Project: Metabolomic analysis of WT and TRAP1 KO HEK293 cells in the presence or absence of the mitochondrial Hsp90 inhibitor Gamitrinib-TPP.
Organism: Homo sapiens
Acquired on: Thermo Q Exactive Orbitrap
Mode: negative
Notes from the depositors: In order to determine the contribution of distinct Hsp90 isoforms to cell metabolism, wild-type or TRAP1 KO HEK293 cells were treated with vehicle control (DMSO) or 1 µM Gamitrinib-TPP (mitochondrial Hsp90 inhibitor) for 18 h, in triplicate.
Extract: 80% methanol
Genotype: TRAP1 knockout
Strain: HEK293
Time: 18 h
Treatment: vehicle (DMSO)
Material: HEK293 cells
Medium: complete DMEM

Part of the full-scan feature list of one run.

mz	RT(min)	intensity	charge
115.007	0.20	2.3e4	-
155.010	0.22	3.2e4	-
232.925	0.33	1.3e5	-
155.010	0.35	3.8e4	-
127.999	0.44	4.2e4	-
91.030	0.51	6.1e4	-
124.004	0.53	1.2e5	-
141.013	0.55	2.9e4	-
155.010	0.60	2.8e4	-
127.999	0.69	3.4e4	-
91.030	0.71	6.6e4	-
155.009	0.73	3.1e4	-
141.013	0.82	3.6e4	-
128.032	0.82	3.5e4	-
127.999	0.89	2.9e4	-
147.031	0.91	3.3e4	-
141.011	0.93	3.9e4	-
127.999	0.95	3.1e4	-
149.061	0.95	2.4e4	-
155.010	0.98	3.1e4	-
128.031	1.02	3.3e4	-
149.061	1.04	2.6e4	-
147.031	1.13	3.4e4	-
91.030	1.20	9.2e4	-
128.040	1.22	2.8e4	-
155.010	1.27	3.0e4	-
232.925	1.33	2.4e5	-
141.011	1.33	4.1e4	-
128.031	1.35	2.9e4	-
149.060	1.44	2.4e4	-
286.917	1.51	2.9e4	-
155.010	1.53	2.9e4	-
127.999	1.62	2.6e4	-
198.976	1.62	2.4e4	-
128.032	1.64	2.6e4	-
155.009	1.69	3.1e4	-
127.999	1.71	3.0e4	-
79.030	1.76	2.9e4	-
91.030	1.78	8.3e4	-
146.036	1.80	3.0e4	-
93.021	1.80	2.7e4	-
146.966	1.85	2.2e5	-
208.935	1.85	1.7e5	-
195.906	1.85	9.6e4	-
314.928	1.85	6.5e4	-
210.932	1.85	6.3e4	-
233.979	1.85	3.4e4	-
336.964	1.85	3.2e4	-
773.548	1.93	3.1e4	-
84.028	1.93	2.3e4	-
747.528	1.96	6.8e4	1
627.527	1.98	4.3e4	-
91.030	2.00	8.2e4	-
141.011	2.00	5.0e4	-
250.145	2.00	4.8e4	-
128.026	2.00	2.5e4	-
400.307	2.02	1.0e5	1
445.354	2.02	5.5e4	-
279.164	2.02	3.8e4	-
367.213	2.02	3.5e4	-
155.010	2.02	3.0e4	-
413.197	2.02	2.5e4	-
109.004	2.02	2.5e4	-
375.276	2.04	1.9e5	-
840.594	2.04	6.6e4	1
842.609	2.04	6.0e4	1
491.359	2.04	4.6e4	-
104.333	2.04	4.4e4	-
313.079	2.04	4.0e4	-
309.174	2.04	3.4e4	-
628.529	2.04	2.5e4	-
365.247	2.06	3.0e5	1
866.611	2.06	5.2e4	1
372.276	2.06	4.4e4	-
273.128	2.06	3.7e4	-
814.574	2.06	3.1e4	-
764.536	2.06	2.5e4	-
804.589	2.06	2.5e4	-
83.014	2.06	2.4e4	-
816.591	2.08	1.2e5	1
790.575	2.08	1.1e5	1
655.558	2.08	1.0e5	1
233.155	2.08	5.2e4	-
311.296	2.08	4.2e4	-
388.253	2.08	3.7e4	-
127.999	2.08	3.3e4	-
149.061	2.08	3.0e4	-
345.282	2.08	3.0e4	-
683.593	2.08	2.9e4	-
463.328	2.08	2.9e4	-
722.522	2.08	2.5e4	-
239.060	2.10	1.7e5	-
818.606	2.10	1.5e5	1
449.174	2.10	1.1e5	1
844.626	2.10	8.0e4	1
327.233	2.10	5.1e4	-
459.203	2.10	4.7e4	-
788.560	2.10	4.5e4	-
141.023	2.10	4.4e4	-
376.279	2.10	4.1e4	-
211.134	2.10	3.6e4	-
864.593	2.10	2.9e4	-
883.553	2.10	2.8e4	-
445.186	2.10	2.4e4	-
235.134	2.12	1.6e5	1
279.233	2.12	1.2e5	1
445.200	2.12	5.6e4	-
885.569	2.12	5.5e4	1
379.252	2.12	5.1e4	-
365.267	2.12	3.3e4	-
155.010	2.12	3.0e4	-
303.233	2.14	6.7e4	-
141.012	2.14	4.6e4	-
223.028	2.14	3.9e4	-
136.027	2.14	3.6e4	-
838.577	2.14	2.5e4	-
421.156	2.14	2.4e4	-
297.244	2.16	1.0e5	1
133.052	2.16	6.1e4	-
353.049	2.16	6.1e4	-
267.233	2.16	4.5e4	-
148.052	2.16	3.4e4	-
317.251	2.16	3.2e4	-
159.042	2.16	2.8e4	-
264.161	2.16	2.3e4	-
253.218	2.18	2.3e5	1
269.249	2.18	6.9e4	-
249.186	2.18	6.6e4	-
351.221	2.18	6.1e4	-
337.236	2.18	4.4e4	-
111.056	2.18	2.3e4	-
160.027	2.18	2.3e4	-
241.218	2.20	1.0e5	-
239.129	2.20	5.8e4	-
239.202	2.20	2.8e4	-
251.202	2.20	2.3e4	-
277.181	2.25	1.3e5	1
223.170	2.25	4.7e4	-
761.595	2.25	4.5e4	1
299.259	2.25	3.4e4	-
269.212	2.27	1.4e5	1
213.186	2.27	9.3e4	-
225.186	2.27	6.4e4	-
165.041	2.29	1.1e5	-
173.025	2.29	3.8e4	-
83.050	2.29	2.6e4	-
293.176	2.31	1.1e5	1
277.166	2.31	6.7e4	-
225.062	2.31	4.8e4	-
128.040	2.33	2.6e4	-
197.155	2.33	2.5e4	-
271.228	2.35	7.5e4	-
135.043	2.35	6.2e4	-
229.145	2.35	6.0e4	-
339.145	2.35	2.9e4	-
165.056	2.35	2.5e4	-
91.030	2.38	8.4e4	-
185.155	2.40	1.3e5	1
193.091	2.40	5.8e4	-
195.139	2.40	3.2e4	-
199.077	2.42	4.5e4	-
367.065	2.44	9.7e4	1
289.184	2.44	2.6e4	-
160.936	2.46	8.5e4	-
255.010	2.46	5.0e4	-
315.254	2.46	3.2e4	-
230.997	2.46	2.4e4	-
194.906	2.49	1.2e5	-
127.999	2.51	3.2e4	-
149.061	2.51	3.1e4	-
196.984	2.51	2.6e4	-
141.013	2.55	4.7e4	-
169.123	2.55	3.4e4	-
137.011	2.55	2.6e4	-
156.912	2.55	2.4e4	-
120.057	2.55	2.4e4	-
349.187	2.60	2.6e4	-
249.032	2.60	2.6e4	-
144.046	2.64	3.6e4	-
150.055	2.67	2.3e4	-
155.108	2.69	4.1e4	-
115.007	2.69	2.6e4	-
305.161	2.71	4.6e4	-
188.939	2.71	2.8e4	-
164.047	2.73	2.6e4	-
177.092	2.73	2.3e4	-
91.030	2.75	7.6e4	-
201.113	2.75	5.1e4	-
127.999	2.78	2.5e4	-
119.039	2.78	2.4e4	-
297.135	2.80	3.3e4	-
357.156	2.80	3.3e4	-
155.010	2.80	2.9e4	-
277.018	2.80	2.8e4	-
291.145	2.89	3.4e4	-
261.134	2.89	2.9e4	-
498.290	2.91	5.0e4	-
221.118	2.93	1.7e5	1
239.033	2.93	1.2e5	-
91.030	2.96	8.2e4	-
111.031	2.96	6.0e4	-
162.042	2.96	2.7e4	-
214.988	2.96	2.7e4	-
130.041	2.96	2.6e4	-
108.020	2.98	5.0e4	-
351.034	2.98	4.7e4	-
147.031	2.98	4.6e4	-
277.156	3.05	5.5e4	-
247.119	3.05	5.3e4	-
187.098	3.05	3.3e4	-
242.176	3.09	1.6e5	-
235.120	3.09	4.3e4	-
241.073	3.11	2.2e5	1
171.103	3.11	1.4e5	-
188.039	3.11	1.3e5	-
243.171	3.11	8.6e4	-
185.028	3.11	5.5e4	-
301.107	3.11	2.8e4	-
183.066	3.13	5.1e4	-
173.118	3.13	3.4e4	-
155.010	3.13	3.0e4	-
448.307	3.16	5.0e4	-
129.050	3.16	4.5e4	-
162.960	3.16	3.3e4	-
228.161	3.16	2.4e4	-
149.061	3.16	2.3e4	-
226.979	3.18	1.9e5	-
174.986	3.18	1.5e5	-
170.944	3.18	9.1e4	-
252.981	3.18	5.8e4	-
213.964	3.18	4.0e4	-
103.977	3.18	3.9e4	-
180.973	3.18	2.8e4	-
74.962	3.18	2.6e4	-
127.999	3.18	2.4e4	-
150.042	3.18	2.4e4	-
248.960	3.20	1.9e5	-
152.978	3.20	5.7e4	-
141.011	3.20	5.5e4	-
233.041	3.20	4.5e4	-
293.062	3.20	2.8e4	-
172.991	3.22	1.9e5	-
101.981	3.22	6.9e4	-
182.046	3.22	5.9e4	-
248.973	3.22	4.8e4	-
101.002	3.22	2.4e4	-
112.989	3.24	1.9e5	-
112.992	3.24	3.9e4	-
286.917	3.24	2.6e4	-
117.031	3.24	2.4e4	-
150.020	3.24	2.4e4	-
113.017	3.27	8.0e4	-
163.040	3.27	7.3e4	-
129.060	3.27	3.9e4	-
228.018	3.27	2.6e4	-
149.061	3.29	4.5e4	-
219.010	3.29	3.5e4	-
165.979	3.31	3.3e4	-
165.056	3.31	2.8e4	-
356.104	3.33	1.9e5	1
91.030	3.33	9.6e4	-
296.082	3.33	6.1e4	-
144.020	3.33	4.0e4	-
160.027	3.33	3.1e4	-
130.040	3.33	2.6e4	-
150.055	3.33	2.3e4	-
116.026	3.35	1.4e5	-
129.061	3.35	4.9e4	-
147.031	3.35	4.2e4	-
93.021	3.35	3.0e4	-
145.015	3.35	2.3e4	-
138.031	3.38	8.2e4	-
332.059	3.38	5.0e4	-
159.042	3.38	3.2e4	-
155.010	3.38	3.2e4	-
128.040	3.44	2.6e4	-
119.039	3.44	2.5e4	-
211.059	3.49	1.4e5	-
142.026	3.49	5.9e4	-
129.052	3.49	4.1e4	-
149.061	3.51	5.1e4	-
187.014	3.53	4.3e4	-
124.015	3.66	2.9e4	-
293.055	3.69	3.2e4	-
129.052	3.71	2.9e4	-
198.976	3.73	2.5e4	-
128.041	3.73	2.3e4	-
317.099	3.75	6.1e4	-
152.010	3.80	3.4e4	-
166.026	3.82	2.5e4	-
120.057	3.82	2.4e4	-
160.027	3.82	2.4e4	-
165.078	3.96	1.6e5	-
180.926	3.98	2.6e4	-
128.040	3.98	2.3e4	-
125.036	4.00	2.1e5	-
91.030	4.02	8.4e4	-
79.030	4.02	3.4e4	-
111.031	4.05	6.0e4	-
122.036	4.05	3.5e4	-
121.944	4.05	2.9e4	-
133.041	4.05	2.3e4	-
141.011	4.07	5.7e4	-
174.964	4.07	4.7e4	-
130.041	4.07	2.9e4	-
128.026	4.07	2.6e4	-
144.041	4.11	6.4e4	-
202.109	4.20	5.6e4	-
236.093	4.20	2.6e4	-
135.045	4.22	1.4e5	-
150.056	4.27	1.0e5	-
91.030	4.27	7.0e4	-
164.984	4.27	2.9e4	-
147.012	4.31	3.0e4	-
130.041	4.31	2.4e4	-
127.999	4.31	2.4e4	-
356.048	4.36	3.3e4	-
165.056	4.38	2.7e4	-
435.052	4.40	7.2e4	1
457.034	4.40	6.0e4	-
142.975	4.40	4.1e4	-
150.056	4.42	1.4e5	-
375.031	4.42	9.6e4	1
206.040	4.42	3.7e4	-
204.043	4.44	1.2e5	-
411.008	4.44	4.3e4	-
391.006	4.44	2.9e4	-
91.030	4.47	1.1e5	-
371.060	4.47	1.0e5	1
146.036	4.47	3.4e4	-
130.041	4.47	3.1e4	-
109.004	4.47	3.0e4	-
250.070	4.47	2.8e4	-
123.031	4.47	2.8e4	-
175.026	4.47	2.5e4	-
137.011	4.47	2.4e4	-
171.031	4.47	2.4e4	-
134.036	4.49	1.8e5	-
120.020	4.49	1.4e5	-
150.056	4.49	1.4e5	-
124.052	4.49	8.2e4	-
136.052	4.49	5.1e4	-
159.031	4.49	4.1e4	-
138.056	4.49	3.6e4	-
104.025	4.49	2.6e4	-
166.051	4.51	1.0e5	-
142.026	4.51	5.8e4	-
165.041	4.51	2.9e4	-
155.010	4.51	2.5e4	-
248.080	4.58	3.5e4	-
242.176	4.60	3.2e4	-
197.043	4.62	7.4e4	-
91.030	4.67	7.2e4	-
130.041	4.67	2.5e4	-
116.043	4.71	1.1e5	-
172.098	4.73	4.1e4	-
149.061	4.78	2.3e4	-
119.947	4.80	1.3e5	-
130.041	4.82	2.3e4	-
91.030	4.96	8.5e4	-
192.067	4.98	1.1e5	-
155.010	5.00	2.5e4	-
158.082	5.03	8.9e4	-
304.177	5.03	2.5e4	-
141.011	5.05	5.4e4	-
128.018	5.09	7.3e4	-
136.015	5.14	1.7e5	-
130.041	5.14	2.6e4	-
145.015	5.14	2.6e4	-
160.026	5.14	2.4e4	-
155.010	5.16	2.5e4	-
136.052	5.18	4.3e4	-
169.992	5.21	1.7e5	-
126.002	5.21	1.1e5	-
241.120	5.21	3.6e4	-
141.011	5.25	5.7e4	-
170.833	5.27	3.4e4	-
188.093	5.34	3.9e4	-
248.013	5.36	2.6e4	-
169.051	5.39	2.5e4	-
275.032	5.41	4.2e4	-
272.058	5.43	5.1e4	-
155.010	5.50	2.8e4	-
249.063	5.50	2.5e4	-
232.966	5.50	2.3e4	-
149.061	5.56	2.6e4	-
188.035	5.63	2.5e4	-
155.010	5.63	2.4e4	-
153.982	5.68	3.3e4	-
203.002	5.86	8.3e4	-
270.943	5.88	4.3e4	-
146.028	5.88	2.6e4	-
257.078	5.90	5.2e4	-
141.012	5.92	6.0e4	-
220.945	5.95	6.8e4	-
176.039	5.97	5.5e4	-
155.009	5.97	2.5e4	-
147.066	6.01	5.4e4	-
302.948	6.04	3.9e4	-
133.992	6.10	1.4e5	-
